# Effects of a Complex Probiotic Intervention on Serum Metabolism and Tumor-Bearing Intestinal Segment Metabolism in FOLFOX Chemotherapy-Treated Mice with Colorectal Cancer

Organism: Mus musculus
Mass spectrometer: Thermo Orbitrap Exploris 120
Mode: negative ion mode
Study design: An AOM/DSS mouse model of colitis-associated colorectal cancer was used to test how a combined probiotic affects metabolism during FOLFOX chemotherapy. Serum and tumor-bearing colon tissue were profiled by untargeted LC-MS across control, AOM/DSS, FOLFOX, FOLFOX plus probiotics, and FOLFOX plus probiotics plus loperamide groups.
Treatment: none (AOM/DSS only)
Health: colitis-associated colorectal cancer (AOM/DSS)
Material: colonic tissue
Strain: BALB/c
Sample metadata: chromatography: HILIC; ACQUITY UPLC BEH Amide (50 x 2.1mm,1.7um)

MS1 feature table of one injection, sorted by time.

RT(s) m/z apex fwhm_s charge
189 337.812 1.2e5 10 -
189 730.844 1.0e5 14 1
189 612.795 9.7e4 8 -
189 355.841 9.2e4 9 -
190 167.021 4.5e5 3 -
190 171.066 3.4e5 4 -
190 572.859 3.0e5 12 1
190 181.014 2.2e5 13 -
190 451.820 1.7e5 10 -
190 592.932 1.7e5 15 1
190 304.114 1.5e5 3 -
190 496.953 1.3e5 10 -
190 514.817 1.0e5 9 -
190 255.866 8.5e4 10 -
190 175.072 7.3e5 3 -
190 474.882 3.8e5 12 1
190 103.003 3.6e5 15 -
190 530.848 1.4e5 10 -
190 575.833 1.2e5 8 -
190 276.023 1.1e5 4 -
190 336.892 9.2e4 10 -
190 273.049 8.5e4 4 -
190 628.824 8.5e4 9 -
191 334.894 4.1e5 11 -
191 494.956 3.6e5 13 -
191 174.040 2.4e5 4 -
191 490.913 1.9e5 16 -
191 215.103 1.5e5 4 -
191 292.060 1.4e5 8 -
191 468.922 1.0e5 12 -
191 211.001 9.7e4 2 -
191 632.870 9.6e4 10 -
191 673.810 7.8e4 10 -
192 159.965 8.3e5 17 -
192 376.905 5.6e5 11 1
192 396.979 3.3e5 13 -
192 432.871 2.5e5 11 -
192 318.863 1.9e5 11 -
192 477.856 1.3e5 9 1
192 223.025 9.1e4 3 -
192 493.887 8.4e4 9 -
192 395.911 7.8e4 8 -
192 278.928 5.8e5 11 1
192 236.918 2.7e5 10 -
192 392.936 2.0e5 14 -
192 321.082 1.5e5 4 -
192 242.043 1.2e5 3 -
192 294.959 1.1e5 11 -
192 576.959 1.1e5 8 -
192 435.846 8.5e4 9 -
192 214.011 8.3e4 7 -
193 196.001 3.9e5 7 -
193 515.101 3.8e5 3 -
193 228.027 3.7e5 6 -
193 274.104 2.2e5 3 -
193 379.879 2.0e5 9 -
193 161.056 1.5e5 3 -
193 292.166 1.5e5 4 -
193 303.059 1.2e5 2 -
193 398.976 1.1e5 19 -
193 556.885 1.1e5 9 -
193 497.931 9.6e4 9 -
193 164.937 9.3e4 13 -
193 287.085 8.6e4 3 -
194 227.066 3.0e5 9 -
194 163.024 1.4e5 8 -
194 290.060 9.8e4 3 -
194 133.014 9.0e4 17 -
195 145.061 1.2e6 4 -
195 136.964 5.2e5 3 -
195 185.093 4.3e5 3 -
195 230.039 2.5e5 4 -
195 329.918 2.4e5 3 -
195 231.941 2.3e5 3 -
195 246.013 2.1e5 4 -
195 243.038 1.4e5 4 -
195 215.967 1.3e5 3 -
195 313.944 1.3e5 3 -
195 202.083 1.3e5 3 -
195 130.014 1.1e5 4 -
195 86.024 1.0e5 5 -
195 337.869 1.0e5 9 -
195 315.080 8.9e4 6 -
195 128.035 8.8e5 4 -
195 199.035 8.0e5 4 -
195 219.977 1.5e5 7 -
195 174.992 1.1e5 10 -
195 281.903 1.0e5 8 -
195 294.028 9.9e4 4 -
195 203.999 8.6e4 7 -
196 478.982 2.3e5 7 1
196 458.908 1.9e5 7 -
196 220.886 1.5e5 10 -
196 474.939 1.4e5 19 -
196 96.969 1.2e5 7 -
196 416.897 1.2e5 7 -
196 286.188 9.1e4 4 -
196 166.983 8.6e4 9 -
197 306.039 6.5e5 3 -
197 254.015 5.4e5 6 1
